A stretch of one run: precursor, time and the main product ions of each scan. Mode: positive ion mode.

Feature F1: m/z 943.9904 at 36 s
511.035:137 593.115:89 677.956:72 711.692:72 724.769:72 830.193:106 900.924:72 940.989:89 941.445:113 943.992:999

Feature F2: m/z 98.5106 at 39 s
87.003:999 90.946:55 96.008:256

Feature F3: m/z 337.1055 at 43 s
90.947:62 205.071:57 219.057:62 224.922:65 261.154:72 268.012:72 268.949:81 295.031:57 335.257:100 337.106:999

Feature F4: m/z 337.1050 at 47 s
127.087:87 141.071:112 167.104:72 200.930:90 220.990:68 227.995:96 276.869:62 331.224:109 335.153:68 337.102:999

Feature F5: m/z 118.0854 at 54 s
90.945:83 98.986:102 100.050:106 118.085:999

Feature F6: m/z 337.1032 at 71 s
149.013:82 154.040:38 165.098:109 178.926:59 247.089:47 272.972:76 281.110:91 319.280:59 334.279:38 337.102:999

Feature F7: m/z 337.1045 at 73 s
191.114:104 232.983:65 239.048:61 252.088:75 267.010:75 273.072:61 298.096:68 310.949:90 335.271:72 337.105:999

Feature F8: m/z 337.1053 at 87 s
81.033:96 133.088:74 216.900:65 278.886:71 289.871:53 294.943:99 301.896:74 308.153:56 308.960:46 337.105:999

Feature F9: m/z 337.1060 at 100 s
170.941:54 188.924:70 205.065:130 222.939:65 274.045:65 275.155:80 277.268:78 291.107:60 335.153:91 337.103:999

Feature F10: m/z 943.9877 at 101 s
289.201:231 324.691:85 422.841:130 507.500:151 583.879:80 669.741:151 745.221:80 762.607:110 932.226:80 943.996:999

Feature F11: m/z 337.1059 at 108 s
189.015:57 248.044:48 254.103:50 275.002:43 280.922:57 312.922:55 335.137:55 335.183:102 335.223:52 337.103:999

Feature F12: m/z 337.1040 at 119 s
88.036:94 134.993:63 181.991:80 230.984:74 243.033:97 278.930:63 298.035:74 315.000:106 335.122:60 337.105:999

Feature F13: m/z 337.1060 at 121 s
131.073:72 168.946:93 175.035:127 216.993:85 261.059:76 265.005:85 294.956:114 296.050:80 331.222:72 337.103:999

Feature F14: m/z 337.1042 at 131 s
113.055:56 194.004:84 205.010:63 261.033:95 263.041:63 273.102:60 312.922:67 333.220:63 335.136:42 337.104:999

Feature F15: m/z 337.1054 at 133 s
98.983:72 130.160:88 174.029:110 204.110:63 266.984:47 331.214:94 337.105:999

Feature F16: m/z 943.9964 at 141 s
320.011:98 366.867:91 413.873:87 497.830:84 665.403:84 698.549:87 753.178:94 784.186:145 915.110:87 943.988:999

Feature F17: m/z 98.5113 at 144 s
87.004:999 96.009:381

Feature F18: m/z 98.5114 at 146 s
87.003:999 88.024:315 96.006:400

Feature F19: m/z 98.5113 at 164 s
87.003:999 87.500:106 96.008:390 96.185:51 96.510:131

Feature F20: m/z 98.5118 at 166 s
77.999:45 86.005:111 87.003:373 90.951:123 96.009:999

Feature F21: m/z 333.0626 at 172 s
105.036:201 116.003:106 149.053:114 149.099:117 238.860:68 247.121:91 253.086:114 271.006:102 291.051:91 333.063:999

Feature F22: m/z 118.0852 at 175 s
117.025:110 117.538:131 118.085:999

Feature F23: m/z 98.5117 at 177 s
78.000:106 86.006:99 87.004:999 88.004:106 90.948:70 96.008:666 96.063:121

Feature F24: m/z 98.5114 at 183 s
86.006:110 87.005:686 95.010:134 96.009:999

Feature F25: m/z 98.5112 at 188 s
86.003:77 87.004:451 88.024:79 95.016:90 96.008:999

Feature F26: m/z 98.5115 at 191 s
87.004:578 88.026:60 95.011:65 96.009:999 97.007:94

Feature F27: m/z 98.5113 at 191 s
87.004:999 88.030:133 96.008:955 96.113:48 97.006:141

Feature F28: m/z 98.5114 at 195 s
87.004:868 94.030:184 95.988:141 96.009:999 96.925:53

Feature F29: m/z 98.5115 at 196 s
77.997:135 86.005:97 87.005:999 90.946:174 96.008:856

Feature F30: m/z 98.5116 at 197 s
87.006:525 89.961:54 92.945:57 94.026:67 96.008:999 97.001:88

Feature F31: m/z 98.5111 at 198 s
76.017:105 87.004:171 88.022:89 95.070:76 96.009:999

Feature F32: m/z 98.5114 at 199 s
79.016:126 80.048:82 87.006:784 88.021:78 88.951:85 96.009:999

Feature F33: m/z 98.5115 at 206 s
86.003:82 87.002:567 96.009:999

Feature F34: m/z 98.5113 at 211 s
87.003:675 88.004:100 90.948:88 95.011:96 96.008:999

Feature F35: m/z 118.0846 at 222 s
112.966:55 113.960:70 118.086:999

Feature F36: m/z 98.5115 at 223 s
86.006:106 87.004:705 90.945:79 96.009:999 97.009:181

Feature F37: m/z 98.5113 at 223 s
77.997:246 81.961:82 87.004:999 88.020:108 90.945:145 96.008:820 97.008:175

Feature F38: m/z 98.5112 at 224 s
77.999:80 86.006:55 87.004:471 88.021:74 90.008:76 90.946:49 96.009:999 97.011:53

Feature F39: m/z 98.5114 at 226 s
80.974:54 87.003:999 96.009:468

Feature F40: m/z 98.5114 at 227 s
86.006:108 87.004:999 88.003:78 90.944:169 96.009:517

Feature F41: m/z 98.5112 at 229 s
87.003:554 88.020:37 90.944:128 91.948:90 96.009:999

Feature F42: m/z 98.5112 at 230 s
77.997:125 81.073:165 86.007:105 87.002:804 90.949:155 96.009:999

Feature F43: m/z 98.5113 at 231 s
86.007:308 87.003:999 90.951:98 94.992:83 96.010:654 97.009:312

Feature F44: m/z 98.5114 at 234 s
87.007:102 92.904:150 96.007:999 97.010:155

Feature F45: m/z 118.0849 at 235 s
75.923:90 118.084:999

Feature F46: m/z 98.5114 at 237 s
85.999:43 87.002:600 95.922:47 96.010:999 97.008:151

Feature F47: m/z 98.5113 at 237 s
87.004:910 96.009:999 96.038:132 97.010:117

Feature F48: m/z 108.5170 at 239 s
77.999:207 86.008:289 87.004:999 90.948:43 95.009:121 96.008:985 97.951:93 105.015:475

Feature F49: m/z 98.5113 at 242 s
77.999:70 87.003:999 88.004:92 96.008:658

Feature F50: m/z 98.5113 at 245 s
87.004:782 90.944:77 96.008:999 97.008:167

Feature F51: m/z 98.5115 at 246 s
78.000:135 79.022:120 86.007:103 87.003:620 88.002:165 88.022:97 90.946:47 96.008:999

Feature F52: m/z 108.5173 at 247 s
86.007:436 87.004:999 90.906:76 95.010:356 96.009:546 106.030:135

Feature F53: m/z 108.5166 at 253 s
74.993:120 86.005:75 87.005:124 95.008:364 96.009:999 98.011:101 105.012:101

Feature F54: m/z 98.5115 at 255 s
87.004:887 87.103:96 96.009:999 97.010:117

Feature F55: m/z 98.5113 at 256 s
77.995:99 86.009:132 87.003:999 88.021:284 96.008:769

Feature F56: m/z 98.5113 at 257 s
77.996:103 85.025:147 87.004:797 90.944:151 95.014:132 96.009:999

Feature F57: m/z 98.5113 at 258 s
87.004:999 87.028:120 90.949:102 96.008:912

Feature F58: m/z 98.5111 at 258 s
87.003:671 88.021:83 95.011:101 96.008:999

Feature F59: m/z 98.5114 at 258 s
78.002:134 87.003:966 87.080:101 88.024:105 95.013:62 96.009:999 96.125:90

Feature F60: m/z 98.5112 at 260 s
79.944:91 87.004:831 88.003:171 88.937:38 96.008:999 97.009:100

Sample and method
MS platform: maXis
Run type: blank
Method: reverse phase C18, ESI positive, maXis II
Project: twin study
Tags: fecal, NAFLD, twins
